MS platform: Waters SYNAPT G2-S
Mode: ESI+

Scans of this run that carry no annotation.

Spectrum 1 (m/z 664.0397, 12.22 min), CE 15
{"mz": [107.010, 119.010, 120.965, 136.062, 198.977, 200.932, 212.933, 214.074, 216.987, 235.001, 266.943, 293.098, 296.953, 312.049, 314.964, 315.969, 330.059, 334.029, 334.038, 335.031, 352.043, 428.038, 432.009, 437.150, 450.017, 451.012, 451.021, 566.196],
 "int": [6, 6, 4, 20, 10, 16, 7, 4, 5, 4, 12, 5, 15, 12, 100, 6, 15, 27, 8, 5, 6, 5, 7, 15, 64, 4, 5, 7]}

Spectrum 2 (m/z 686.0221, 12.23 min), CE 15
{"mz": [124.937, 130.049, 136.060, 142.948, 204.903, 207.031, 221.084, 222.086, 222.909, 222.915, 238.966, 238.970, 258.993, 259.000, 288.924, 318.933, 318.941, 334.034, 336.945, 336.953, 341.016, 342.022, 343.014, 355.070, 413.056, 459.134, 471.998, 557.102],
 "int": [28, 14, 12, 50, 72, 20, 14, 12, 31, 100, 14, 26, 34, 12, 27, 34, 14, 16, 89, 21, 29, 17, 11, 15, 20, 31, 70, 12]}

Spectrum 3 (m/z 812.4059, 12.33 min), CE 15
{"mz": [101.072, 104.054, 110.071, 112.040, 120.081, 129.066, 129.102, 181.098, 201.089, 258.106, 311.138, 702.038, 725.746, 728.387, 754.754, 757.868, 758.143, 762.446, 767.373, 779.992, 786.588, 789.393, 799.581, 808.608, 808.989, 809.191, 809.392, 812.402],
 "int": [11, 6, 17, 7, 16, 16, 10, 6, 10, 9, 6, 6, 6, 7, 6, 6, 8, 6, 6, 7, 9, 6, 8, 15, 9, 12, 12, 100]}

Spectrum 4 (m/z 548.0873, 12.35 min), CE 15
{"mz": [130.050, 136.062, 137.065, 142.086, 177.032, 200.933, 214.073, 216.986, 231.043, 261.125, 293.097, 293.102, 296.953, 302.881, 312.049, 314.964, 315.081, 330.058, 334.031, 357.069, 413.054, 428.033, 432.006, 437.151, 438.154, 459.133, 486.104, 539.099],
 "int": [4, 100, 5, 4, 6, 10, 5, 5, 6, 5, 11, 4, 8, 4, 20, 6, 11, 20, 26, 4, 7, 9, 9, 21, 4, 9, 5, 6]}

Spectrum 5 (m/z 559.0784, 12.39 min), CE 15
{"mz": [124.938, 136.062, 156.067, 158.044, 202.072, 214.071, 222.915, 232.083, 234.996, 285.070, 288.061, 312.049, 314.959, 314.969, 315.080, 330.056, 333.091, 334.022, 334.032, 352.043, 357.069, 417.018, 428.036, 450.018, 459.134, 486.102, 497.259, 508.093],
 "int": [11, 100, 15, 7, 19, 10, 12, 10, 12, 9, 9, 22, 20, 10, 11, 10, 11, 8, 30, 8, 11, 8, 8, 12, 20, 13, 8, 8]}

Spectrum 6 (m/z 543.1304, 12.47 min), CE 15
{"mz": [126.055, 126.104, 129.102, 132.044, 136.062, 138.056, 152.085, 164.928, 165.079, 180.902, 185.068, 195.091, 197.108, 198.084, 235.102, 344.124, 352.198, 394.078, 406.209, 408.770, 462.564, 484.124, 489.225, 499.899, 509.285, 527.153, 536.227, 543.131],
 "int": [3, 2, 2, 2, 3, 2, 2, 2, 2, 2, 2, 2, 2, 2, 2, 2, 2, 2, 3, 2, 3, 3, 2, 3, 2, 2, 2, 100]}

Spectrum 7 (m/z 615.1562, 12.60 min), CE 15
{"mz": [130.050, 131.046, 153.066, 155.082, 162.022, 177.033, 178.036, 179.029, 181.061, 185.038, 186.041, 187.035, 199.072, 231.044, 232.046, 233.041, 235.021, 236.023, 237.017, 267.027, 288.064, 289.067, 355.074, 356.076, 357.071, 411.081, 486.113, 540.123],
 "int": [19, 22, 7, 5, 5, 23, 7, 8, 9, 26, 9, 8, 11, 100, 42, 38, 12, 7, 13, 5, 8, 6, 18, 19, 34, 8, 7, 5]}

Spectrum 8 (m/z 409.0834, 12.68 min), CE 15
{"mz": [107.062, 109.076, 113.017, 136.062, 139.033, 153.066, 155.082, 185.038, 186.041, 199.071, 231.043, 232.042, 232.049, 233.042],
 "int": [7, 5, 4, 4, 14, 9, 5, 67, 4, 8, 100, 6, 5, 6]}

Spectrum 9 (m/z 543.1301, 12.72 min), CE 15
{"mz": [542.149, 543.130],
 "int": [3, 100]}

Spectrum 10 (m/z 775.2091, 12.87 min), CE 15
{"mz": [110.073, 120.082, 130.050, 131.046, 136.041, 140.015, 164.071, 170.028, 177.033, 194.080, 213.092, 231.042, 232.047, 235.021, 238.071, 243.043, 243.050, 256.083, 256.089, 288.071, 355.067, 355.077, 421.083, 484.113, 550.129, 551.137, 757.194, 775.208],
 "int": [12, 10, 41, 38, 12, 12, 12, 11, 46, 9, 10, 100, 13, 12, 31, 16, 10, 13, 9, 10, 25, 53, 43, 25, 49, 10, 22, 18]}

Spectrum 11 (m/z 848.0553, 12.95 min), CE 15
{"mz": [120.080, 129.103, 132.080, 136.077, 181.099, 217.135, 222.083, 429.213, 481.205, 486.238, 723.414, 760.877, 761.223, 764.719, 793.252, 793.916, 797.794, 804.240, 809.790, 822.381, 825.208, 827.921, 829.785, 829.988, 830.301, 837.408, 841.885, 842.286],
 "int": [100, 55, 62, 75, 51, 66, 47, 48, 71, 71, 51, 47, 55, 50, 49, 48, 81, 51, 74, 54, 47, 52, 51, 57, 73, 71, 97, 65]}

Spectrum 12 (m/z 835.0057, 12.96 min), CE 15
{"mz": [120.081, 129.108, 172.110, 220.136, 221.082, 226.119, 281.044, 281.053, 283.047, 355.069, 356.069, 357.068, 422.223, 582.294, 736.629, 751.404, 781.301, 786.688, 787.684, 793.031, 799.056, 807.418, 809.273, 818.491, 826.172, 827.861, 829.292, 833.139],
 "int": [43, 23, 22, 30, 26, 23, 29, 31, 27, 100, 47, 80, 25, 24, 28, 28, 34, 26, 30, 26, 21, 23, 31, 36, 30, 62, 24, 26]}

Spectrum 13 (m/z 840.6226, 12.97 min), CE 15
{"mz": [120.081, 123.061, 129.104, 187.147, 407.115, 522.351, 541.412, 582.630, 600.829, 612.797, 624.321, 652.593, 680.836, 683.822, 703.941, 713.885, 727.865, 763.987, 784.101, 789.701, 792.722, 798.408, 802.406, 804.511, 823.372, 832.215, 832.312, 836.457],
 "int": [46, 47, 100, 70, 48, 49, 46, 49, 55, 83, 46, 58, 50, 50, 52, 72, 50, 55, 71, 56, 48, 55, 47, 64, 47, 48, 55, 67]}

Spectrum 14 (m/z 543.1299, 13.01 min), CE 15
{"mz": [100.039, 110.073, 127.031, 129.102, 136.074, 200.082, 251.036, 260.198, 266.110, 272.118, 305.123, 324.100, 330.055, 334.054, 336.767, 346.115, 402.044, 408.261, 415.214, 419.912, 435.232, 466.156, 482.253, 483.104, 485.152, 510.268, 527.952, 543.130],
 "int": [1, 2, 1, 2, 1, 2, 1, 1, 2, 1, 2, 1, 1, 2, 2, 2, 1, 1, 2, 1, 1, 2, 1, 1, 1, 1, 1, 100]}

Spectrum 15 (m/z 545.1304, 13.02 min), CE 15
{"mz": [127.051, 129.103, 136.060, 138.095, 150.018, 152.083, 152.114, 156.044, 169.061, 193.011, 197.100, 209.091, 243.048, 245.143, 247.168, 304.070, 312.052, 358.214, 369.688, 372.689, 383.008, 420.211, 437.757, 463.755, 482.240, 503.266, 527.268, 545.129],
 "int": [33, 45, 54, 36, 29, 29, 44, 28, 29, 29, 30, 36, 30, 30, 32, 46, 34, 38, 49, 47, 33, 32, 39, 30, 30, 30, 30, 100]}

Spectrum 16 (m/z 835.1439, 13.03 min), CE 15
{"mz": [120.080, 129.066, 129.103, 147.067, 159.094, 221.084, 222.084, 229.158, 266.998, 268.997, 281.055, 355.072, 356.072, 357.069, 591.954, 670.844, 710.399, 741.032, 778.885, 783.116, 787.974, 793.400, 803.113, 811.325, 816.207, 824.854, 830.301, 830.402],
 "int": [47, 42, 51, 52, 40, 100, 60, 38, 45, 37, 43, 76, 36, 62, 37, 68, 34, 42, 40, 59, 34, 37, 63, 75, 39, 36, 56, 35]}

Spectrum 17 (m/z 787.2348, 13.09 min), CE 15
{"mz": [110.071, 115.089, 120.081, 129.103, 136.078, 149.014, 184.074, 199.070, 455.195, 508.258, 537.295, 550.260, 566.145, 567.875, 580.060, 643.306, 686.182, 706.990, 729.720, 744.841, 745.345, 753.362, 762.435, 769.222, 769.241, 770.241, 778.591, 787.236],
 "int": [2, 1, 1, 1, 1, 1, 1, 1, 1, 1, 1, 1, 1, 1, 1, 1, 1, 1, 2, 1, 1, 1, 1, 2, 1, 1, 1, 100]}

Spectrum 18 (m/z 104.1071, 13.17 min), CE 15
{"mz": [104.108],
 "int": [100]}

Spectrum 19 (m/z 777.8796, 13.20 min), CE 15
{"mz": [115.139, 116.119, 116.889, 129.104, 133.062, 136.063, 146.045, 151.131, 188.181, 218.025, 225.068, 227.066, 245.727, 259.814, 260.161, 308.159, 316.109, 343.925, 387.152, 387.756, 408.267, 491.468, 514.761, 670.561, 672.502, 684.464, 725.299, 762.351],
 "int": [39, 37, 46, 43, 45, 51, 46, 37, 36, 40, 35, 100, 34, 39, 39, 95, 56, 33, 46, 33, 37, 40, 31, 34, 41, 32, 34, 34]}

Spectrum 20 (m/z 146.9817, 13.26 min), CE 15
{"mz": [106.064, 125.074],
 "int": [100, 85]}

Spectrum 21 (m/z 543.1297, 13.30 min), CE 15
{"mz": [113.091, 138.059, 144.099, 162.088, 183.071, 195.088, 200.839, 207.967, 321.055, 322.226, 340.697, 350.011, 363.273, 372.149, 422.093, 422.112, 423.106, 424.107, 467.139, 501.248, 502.938, 507.002, 515.878, 517.280, 524.255, 525.308, 528.219, 543.127],
 "int": [11, 7, 7, 9, 10, 7, 9, 13, 6, 7, 24, 10, 7, 7, 6, 7, 13, 8, 11, 7, 7, 9, 9, 7, 6, 9, 9, 100]}

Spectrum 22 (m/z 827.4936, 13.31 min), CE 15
{"mz": [110.072, 120.081, 129.103, 136.076, 323.941, 332.156, 489.701, 532.281, 565.294, 565.963, 637.444, 744.552, 748.623, 765.026, 765.401, 772.940, 775.384, 788.589, 789.170, 797.980, 802.699, 810.538, 812.441, 813.559, 814.402, 818.135, 821.305, 825.884],
 "int": [69, 50, 100, 58, 100, 42, 46, 32, 54, 32, 39, 40, 32, 31, 38, 31, 42, 31, 31, 37, 31, 46, 34, 39, 32, 39, 58, 31]}

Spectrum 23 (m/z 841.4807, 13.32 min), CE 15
{"mz": [110.070, 120.082, 129.102, 136.076, 155.082, 501.092, 502.087, 577.524, 621.185, 627.301, 686.343, 699.930, 701.307, 715.034, 737.075, 740.538, 745.554, 748.169, 750.563, 791.487, 794.719, 796.642, 799.219, 801.647, 827.386, 828.400, 830.084, 841.469],
 "int": [29, 32, 34, 29, 21, 20, 21, 34, 29, 27, 21, 20, 21, 23, 22, 24, 22, 31, 22, 22, 20, 35, 30, 27, 27, 21, 33, 100]}

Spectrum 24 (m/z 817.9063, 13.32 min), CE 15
{"mz": [110.071, 120.081, 129.103, 184.076, 222.123, 354.733, 629.631, 658.346, 700.369, 706.328, 723.092, 728.895, 731.892, 732.436, 755.906, 762.815, 771.715, 776.054, 777.370, 778.038, 792.421, 793.881, 796.377, 804.307, 810.798, 813.419, 815.171, 816.251],
 "int": [100, 84, 94, 51, 49, 47, 46, 48, 65, 49, 55, 47, 59, 89, 48, 46, 44, 44, 58, 48, 60, 49, 95, 44, 67, 48, 53, 81]}

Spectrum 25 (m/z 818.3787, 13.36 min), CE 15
{"mz": [110.071, 129.103, 136.061, 136.075, 153.067, 183.153, 226.120, 467.662, 707.915, 713.744, 726.327, 732.174, 741.377, 742.648, 762.052, 765.262, 772.378, 773.171, 774.370, 777.201, 781.075, 803.033, 806.128, 808.872, 810.934, 811.329, 816.744, 818.390],
 "int": [46, 48, 34, 29, 31, 46, 30, 28, 39, 30, 34, 29, 100, 29, 46, 32, 42, 41, 31, 29, 28, 54, 31, 43, 66, 46, 29, 36]}

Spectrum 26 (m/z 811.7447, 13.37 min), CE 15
{"mz": [110.070, 129.068, 129.104, 130.050, 136.076, 217.134, 266.152, 267.112, 542.273, 659.380, 693.324, 706.378, 708.008, 715.207, 734.194, 739.120, 740.070, 746.612, 750.433, 762.427, 765.359, 786.778, 790.872, 792.007, 800.550, 801.628, 806.408, 811.740],
 "int": [41, 32, 49, 26, 22, 25, 22, 19, 20, 22, 26, 19, 19, 19, 32, 21, 42, 22, 21, 19, 20, 23, 20, 23, 20, 21, 25, 100]}

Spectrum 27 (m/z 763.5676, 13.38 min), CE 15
{"mz": [110.071, 129.102, 130.050, 136.077, 201.082, 255.109, 316.108, 317.155, 462.172, 496.543, 530.781, 598.819, 610.831, 615.808, 619.644, 655.584, 664.536, 679.607, 681.346, 696.380, 702.225, 707.729, 746.670, 750.379, 750.515, 756.032, 761.905, 763.560],
 "int": [95, 100, 49, 38, 40, 45, 37, 38, 47, 43, 39, 46, 51, 39, 49, 37, 54, 42, 45, 52, 46, 48, 38, 52, 63, 47, 56, 74]}

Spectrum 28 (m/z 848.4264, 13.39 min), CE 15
{"mz": [110.072, 114.106, 127.087, 136.076, 169.138, 226.120, 629.305, 633.586, 732.820, 736.185, 747.354, 758.034, 785.662, 797.125, 820.585, 822.592, 823.470, 825.607, 826.903, 832.545, 834.883, 837.352, 839.400, 841.460, 842.297, 846.037, 846.631, 848.438],
 "int": [53, 39, 50, 75, 39, 39, 42, 42, 48, 44, 44, 55, 39, 51, 46, 56, 50, 100, 63, 44, 41, 58, 40, 69, 44, 53, 83, 48]}

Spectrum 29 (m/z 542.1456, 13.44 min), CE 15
{"mz": [108.885, 134.931, 160.013, 242.113, 260.049, 261.057, 264.097, 267.079, 294.178, 297.124, 303.181, 304.839, 312.925, 321.052, 321.059, 322.061, 323.057, 324.058, 331.049, 399.739, 422.103, 471.223, 471.332, 482.779, 483.113, 487.328, 524.029, 542.146],
 "int": [1, 1, 1, 1, 1, 1, 1, 1, 1, 1, 1, 1, 1, 4, 15, 3, 1, 1, 1, 1, 7, 1, 1, 1, 1, 1, 1, 100]}

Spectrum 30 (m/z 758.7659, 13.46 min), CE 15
{"mz": [110.073, 129.101, 130.050, 147.066, 147.073, 171.114, 207.033, 221.086, 226.133, 266.997, 281.050, 282.052, 283.047, 326.965, 341.018, 341.026, 342.019, 343.021, 355.068, 415.035, 429.082, 503.105, 504.106, 534.304, 651.182, 659.342, 730.598, 742.620],
 "int": [8, 16, 6, 24, 7, 6, 17, 26, 6, 9, 100, 11, 13, 15, 34, 9, 8, 6, 11, 8, 10, 7, 8, 6, 8, 8, 5, 8]}
